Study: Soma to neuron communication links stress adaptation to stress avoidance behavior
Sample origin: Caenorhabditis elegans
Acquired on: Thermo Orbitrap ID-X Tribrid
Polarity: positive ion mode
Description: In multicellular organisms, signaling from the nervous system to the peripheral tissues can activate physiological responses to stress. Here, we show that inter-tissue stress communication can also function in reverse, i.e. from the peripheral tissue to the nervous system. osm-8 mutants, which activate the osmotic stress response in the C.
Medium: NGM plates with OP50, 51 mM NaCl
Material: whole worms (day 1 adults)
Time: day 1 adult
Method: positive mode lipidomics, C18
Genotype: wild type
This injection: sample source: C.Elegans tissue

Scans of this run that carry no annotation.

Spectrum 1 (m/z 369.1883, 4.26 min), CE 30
58.3935 78
69.8313 78
128.3807 84
187.1937 76
209.0779 100

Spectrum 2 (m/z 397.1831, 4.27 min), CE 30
59.0181 81
239.2872 76
397.1806 100

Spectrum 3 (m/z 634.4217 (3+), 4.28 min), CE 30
184.0729 28
184.1698 21
202.1078 21
284.1856 12
285.1829 14
325.7233 15
334.7271 36
375.7661 28
426.2723 18
476.3162 53
476.8200 25
485.2890 11
493.3807 11
534.0298 11
534.3593 19
567.3658 14
601.0583 18
601.3919 12
634.4197 100
718.4697 13
868.5549 22
869.5532 12

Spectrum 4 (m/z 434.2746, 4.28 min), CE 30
59.0606 47
60.8928 47
88.1120 100
97.0651 57
109.9295 44
119.1499 49
143.0929 46
197.1191 51
213.7489 49

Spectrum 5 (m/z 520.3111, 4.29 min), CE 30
59.0604 70
88.1120 100
209.8513 50
270.7285 48

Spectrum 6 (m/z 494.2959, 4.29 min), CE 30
88.1120 100
156.9453 42
234.2824 49
253.8943 45
281.8176 50

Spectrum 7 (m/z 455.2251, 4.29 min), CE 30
88.1681 100
252.6446 96

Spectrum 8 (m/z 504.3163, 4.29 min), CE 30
74.0328 30
88.1119 100
102.1280 45
121.1011 33
171.8994 29
403.2018 36
461.2689 53

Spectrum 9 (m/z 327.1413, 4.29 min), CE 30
137.1331 100
174.9551 67
181.0821 72
319.2962 70

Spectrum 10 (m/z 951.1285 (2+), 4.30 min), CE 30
166.1590 17
184.0741 10
184.1693 47
185.5871 7
202.1080 10
285.1818 15
385.2712 13
460.2941 7
517.3566 8
617.9066 11
658.9446 11
659.4427 13
668.4491 9
759.5026 11
759.9970 12
800.5352 19
801.0348 12
951.1265 100
1152.7373 8
1434.9125 12
1435.9600 10
1718.0980 10

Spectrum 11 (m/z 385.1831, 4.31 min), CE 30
72.0805 71
88.1114 46
97.0646 87
118.0866 100
123.0415 59
324.8905 41

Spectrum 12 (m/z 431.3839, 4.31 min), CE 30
57.8960 38
59.0603 93
88.1119 100
98.1052 45

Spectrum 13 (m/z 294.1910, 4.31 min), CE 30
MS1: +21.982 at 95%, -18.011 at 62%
50.0064 88
60.6921 86
165.9195 100
257.4823 91

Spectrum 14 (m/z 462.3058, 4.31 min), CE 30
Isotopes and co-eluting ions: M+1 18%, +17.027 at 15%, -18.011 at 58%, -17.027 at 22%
52.8928 35
82.9199 29
88.1122 100
102.1276 92
191.2456 27

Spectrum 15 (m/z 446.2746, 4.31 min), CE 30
88.1118 100
438.2979 17

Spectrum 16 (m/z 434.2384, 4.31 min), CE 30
88.1121 100
123.0802 49
156.8989 25
396.4556 26

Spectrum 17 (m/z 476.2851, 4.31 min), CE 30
59.0604 71
86.9143 64
88.1121 100
116.9153 71
191.2197 73
236.1820 72
417.1219 70

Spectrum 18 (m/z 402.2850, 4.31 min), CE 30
59.0605 38
88.1122 100
100.1250 29
102.1279 39
123.0815 42
246.9997 30
279.2371 29
305.2961 25

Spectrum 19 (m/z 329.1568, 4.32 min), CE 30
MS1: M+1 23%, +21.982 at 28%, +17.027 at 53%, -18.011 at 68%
55.4481 77
69.5448 78
88.1117 93
103.7255 70
108.3721 75
329.1584 100

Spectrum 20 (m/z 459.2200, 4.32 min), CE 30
59.0606 51
80.9734 41
84.9847 45
192.8014 41
198.7827 40
403.2043 100

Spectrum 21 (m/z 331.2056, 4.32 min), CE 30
119.0859 15
290.7925 11
298.1737 10
313.1940 17
331.2050 100

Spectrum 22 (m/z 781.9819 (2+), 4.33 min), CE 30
166.1588 21
184.0732 24
202.1072 30
216.1228 90
284.1857 14
284.6832 16
285.1815 26
298.2011 42
325.7223 14
391.7436 25
485.2856 17
499.3015 20
533.3325 28
533.8341 15
574.3719 25
574.8734 14
674.9225 33
675.4231 23
781.9818 100
982.5840 21
1265.7623 24
1266.7640 13

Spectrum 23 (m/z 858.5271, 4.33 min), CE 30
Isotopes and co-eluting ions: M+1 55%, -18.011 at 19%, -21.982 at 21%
104.1068 1
124.9999 2
184.0732 100
185.0767 2

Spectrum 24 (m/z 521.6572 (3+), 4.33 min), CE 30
189.8866 26
202.1074 51
216.1236 100
284.1881 51
284.6837 49
285.1841 42
298.2010 32
332.1964 27
378.9102 29
391.7433 74
392.2433 30
392.3796 24
404.3842 23
450.2856 59
521.6588 83
699.4076 41
1049.0159 25
1179.5021 25
1217.2426 28

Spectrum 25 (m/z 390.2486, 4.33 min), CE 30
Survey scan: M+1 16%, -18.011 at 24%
88.1119 100
149.0233 60
160.9877 30
184.0734 41

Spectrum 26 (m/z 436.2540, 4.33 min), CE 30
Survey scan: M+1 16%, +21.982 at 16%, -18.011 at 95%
87.9518 89
110.8964 98
148.0157 94
339.2077 100

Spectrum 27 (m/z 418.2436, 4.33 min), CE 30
88.1120 100
169.1731 35
177.4864 35
402.3407 34

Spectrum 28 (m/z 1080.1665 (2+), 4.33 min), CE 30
166.1595 24
184.1703 44
202.1078 24
216.1234 46
261.7851 11
285.1823 36
298.2019 18
302.2002 16
360.1633 16
385.2708 14
499.3018 20
845.7590 15
973.1253 12
973.6131 21
1080.1765 100
1121.5928 14
1151.7139 15
1871.2156 14

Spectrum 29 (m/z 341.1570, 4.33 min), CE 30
88.1115 44
194.7809 39
209.0778 52
256.2448 35
341.1568 100

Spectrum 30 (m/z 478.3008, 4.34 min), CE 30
70.0264 30
79.0536 32
88.1120 100
97.0644 40
99.0431 36

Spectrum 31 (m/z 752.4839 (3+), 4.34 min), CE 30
166.1590 15
184.0736 43
202.1071 33
216.1233 44
284.1854 11
285.1833 18
298.1991 11
312.7143 35
313.2181 9
341.2430 17
426.2726 11
485.2871 17
541.3579 9
567.3682 9
586.7205 10
587.0529 12
681.1064 11
681.4459 12
752.4857 100
768.4705 10
979.1182 16
979.6297 11

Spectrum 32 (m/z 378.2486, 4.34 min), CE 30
55.0543 51
57.0334 40
74.0966 45
88.1120 73
95.0855 40
97.0649 65
99.0438 100
131.0707 66
184.0739 100
203.0318 47
231.1396 43
250.7834 48

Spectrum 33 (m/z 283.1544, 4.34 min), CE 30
104.9924 81
123.0808 85
283.1502 100

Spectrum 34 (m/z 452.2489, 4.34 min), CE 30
52.0757 30
86.9973 30
89.0596 88
123.1167 38
133.0860 60
193.7842 32
215.0716 30
239.1490 100
373.0007 35

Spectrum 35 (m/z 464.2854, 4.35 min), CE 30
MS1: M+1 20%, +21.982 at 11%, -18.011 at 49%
51.3093 46
61.3171 65
88.1120 100
145.4959 53
157.5135 51
182.5032 60
320.0249 51

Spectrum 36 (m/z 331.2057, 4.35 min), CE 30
88.1117 100
107.9508 82
109.0644 70
123.1160 71
169.0873 80

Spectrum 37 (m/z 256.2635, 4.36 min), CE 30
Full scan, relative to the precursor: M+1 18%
79.0488 10
119.9727 10
127.8590 11
204.2406 10
256.2637 100

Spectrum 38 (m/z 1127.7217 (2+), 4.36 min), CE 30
166.1586 48
202.1079 34
216.1241 34
284.1859 16
285.1821 36
298.2014 34
341.2440 15
367.2622 19
423.3247 14
467.3122 12
485.2894 22
541.3615 13
624.4203 13
706.4971 15
737.4719 12
768.4648 17
782.4807 13
999.1565 14
1127.7328 100
1129.2324 22
1548.9302 17
1958.2360 21

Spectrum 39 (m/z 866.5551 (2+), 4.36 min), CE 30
170.1959 6
184.0731 100
184.1704 8
213.1755 5
216.1246 8
315.4826 6
659.4471 6
683.4603 26
807.4579 12
866.5622 25

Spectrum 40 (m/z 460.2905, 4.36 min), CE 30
59.0605 36
88.1120 65
102.1276 49
119.0857 100
176.1166 32
193.1373 35
246.1918 33
296.0522 35
358.4072 33
362.4199 35
403.4581 33

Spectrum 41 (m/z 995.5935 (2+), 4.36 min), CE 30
166.1598 27
202.1076 28
216.1229 100
284.1883 10
285.1824 22
298.2010 26
391.7410 15
485.2915 14
499.2991 13
581.3805 16
605.3586 13
643.3422 10
648.2877 10
746.9359 14
888.5307 14
889.0222 13
995.5922 85
1538.8644 11
1609.5029 12
1692.9491 15
1693.9558 14

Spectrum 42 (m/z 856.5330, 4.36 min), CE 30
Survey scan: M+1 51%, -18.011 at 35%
97.8999 2
146.9825 3
184.0521 4
184.0732 100
185.0765 2
302.9084 2
420.4684 2
856.5387 3

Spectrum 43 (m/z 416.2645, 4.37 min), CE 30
59.0604 43
88.1122 100
144.8866 35
198.1906 42

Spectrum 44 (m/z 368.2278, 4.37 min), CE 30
80.3855 81
105.4317 100
163.5024 87
302.4793 89

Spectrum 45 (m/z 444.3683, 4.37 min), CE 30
57.0701 69
59.0603 98
60.0297 41
88.1122 77
102.1277 61
109.1008 52
157.0495 100
266.9331 40
272.8562 47
297.3436 44
367.2580 41

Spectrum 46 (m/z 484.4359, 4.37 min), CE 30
59.0604 31
79.9484 28
88.1123 65
90.1282 25
344.3197 28
384.3508 69
481.1490 33
484.4340 100

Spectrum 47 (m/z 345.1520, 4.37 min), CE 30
59.0603 100
95.8907 46
237.1156 46
265.7608 45
271.1125 62

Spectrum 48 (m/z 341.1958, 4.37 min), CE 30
137.8619 94
183.0646 100

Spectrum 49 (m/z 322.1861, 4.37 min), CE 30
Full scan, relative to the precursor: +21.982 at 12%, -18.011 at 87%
56.1519 81
57.8787 91
76.0357 100
101.3246 92
116.4605 80
119.4217 80
129.7200 85
137.1335 96
174.8365 86

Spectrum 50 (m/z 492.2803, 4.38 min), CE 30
59.0604 100
74.0964 88
85.9207 51
88.1119 96
113.9355 49
123.1178 50
124.9584 43
176.2240 46
405.9215 62

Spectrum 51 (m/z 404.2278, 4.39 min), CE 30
52.3896 25
53.1657 25
63.2580 27
69.3032 30
74.4526 26
83.7338 29
88.1121 100
89.2391 25
97.0649 48
113.4493 32
115.6421 41
141.5413 29
155.7909 30
170.5336 31
253.4486 28

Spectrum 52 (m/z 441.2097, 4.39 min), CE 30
88.1121 100
88.8889 90
92.8751 86
114.0910 87
123.1181 89
164.0605 98
324.2791 93

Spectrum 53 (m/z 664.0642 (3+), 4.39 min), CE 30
184.0742 100
216.1233 82
334.6188 28
360.1702 25
429.2148 28
471.5548 30
495.2709 73
551.3290 87
607.3936 31
608.4055 30
616.9412 29
629.3156 27
664.0582 33
745.2622 26
1815.3022 34
1932.0154 30

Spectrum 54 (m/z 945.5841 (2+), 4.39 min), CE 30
166.1597 14
202.1076 18
216.1228 81
217.1264 12
260.1508 17
285.1819 16
298.2013 35
329.2099 12
413.7589 13
499.3062 11
543.3290 13
555.3479 17
696.9399 19
738.4889 11
838.5320 15
839.0320 14
945.5847 100
947.1031 10
1309.7888 13
1310.7843 19
1592.9825 22
1593.9841 24

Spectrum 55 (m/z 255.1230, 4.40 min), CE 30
53.9470 100
140.1273 97

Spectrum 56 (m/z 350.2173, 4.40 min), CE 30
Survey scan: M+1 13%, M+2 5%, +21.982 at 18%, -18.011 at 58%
75.3853 92
89.2125 93
102.8728 100
105.9154 94
115.6708 92
173.5777 85
182.5374 99

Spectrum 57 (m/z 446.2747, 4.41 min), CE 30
73.4767 19
78.2412 20
88.1120 100
102.1280 25
116.4757 18
152.6125 18
193.3614 20
291.9211 17

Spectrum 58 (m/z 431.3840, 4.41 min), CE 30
59.0604 97
88.1119 100
148.1711 44
197.8037 44
365.8988 46

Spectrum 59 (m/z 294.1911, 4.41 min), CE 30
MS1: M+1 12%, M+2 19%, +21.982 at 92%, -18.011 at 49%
75.0283 85
82.9265 100

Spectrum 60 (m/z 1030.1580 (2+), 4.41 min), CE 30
166.1580 11
184.1698 43
202.1069 24
216.1230 53
285.1823 21
342.8232 10
385.2688 13
454.9484 10
567.3677 11
668.4466 14
681.4708 10
880.0547 12
980.1324 11
980.6126 15
1030.1620 100
